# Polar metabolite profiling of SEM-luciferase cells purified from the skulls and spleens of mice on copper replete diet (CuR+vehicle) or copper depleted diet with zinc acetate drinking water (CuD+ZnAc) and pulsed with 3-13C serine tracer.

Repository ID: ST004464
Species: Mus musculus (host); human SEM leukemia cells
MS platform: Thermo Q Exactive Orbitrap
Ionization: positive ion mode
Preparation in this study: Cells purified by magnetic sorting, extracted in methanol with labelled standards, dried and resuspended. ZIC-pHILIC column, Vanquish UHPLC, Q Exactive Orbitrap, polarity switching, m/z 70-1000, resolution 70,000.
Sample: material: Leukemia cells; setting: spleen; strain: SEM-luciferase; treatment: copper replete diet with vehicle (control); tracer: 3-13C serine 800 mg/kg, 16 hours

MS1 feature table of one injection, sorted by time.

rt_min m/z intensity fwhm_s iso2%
0.95 102.091 1.2e5 77 -
0.95 286.088 1.1e5 12 -
0.95 272.214 1.0e5 20 -
0.95 254.169 9.1e4 11 -
0.95 184.169 8.9e4 7 -
0.95 186.075 8.0e4 11 -
0.97 95.060 1.1e5 35 -
0.97 188.127 1.0e5 15 -
0.97 224.125 9.1e4 8 -
0.97 216.976 8.4e4 19 -
0.99 117.065 1.7e5 21 -
0.99 168.065 1.0e5 14 -
0.99 313.106 8.5e4 9 -
1.01 142.086 1.0e5 62 -
1.01 193.143 9.2e4 12 -
1.01 316.198 7.8e4 7 -
1.03 287.243 1.1e5 91 -
1.03 548.194 1.0e5 43 -
1.03 136.075 9.2e4 7 -
1.03 70.065 6.9e4 6 -
1.05 250.886 1.0e5 85 -
1.05 302.221 9.9e4 51 -
1.05 452.221 9.3e4 9 -
1.05 144.065 8.5e4 9 -
1.05 790.591 8.1e4 29 -
1.05 123.116 8.0e4 25 -
1.05 210.111 7.9e4 9 -
1.07 746.532 1.1e5 43 -
1.07 89.071 1.1e5 14 -
1.07 74.098 1.0e5 7 -
1.07 449.311 7.9e4 14 -
1.07 433.306 7.8e4 6 -
1.07 144.113 6.7e4 12 -
1.11 259.081 9.2e4 26 -
1.13 172.096 7.8e4 9 -
1.15 213.158 1.2e5 51 -
1.15 814.431 9.5e4 12 -
1.15 147.116 7.8e4 12 -
1.15 195.185 6.4e4 7 -
1.19 202.108 1.0e5 20 -
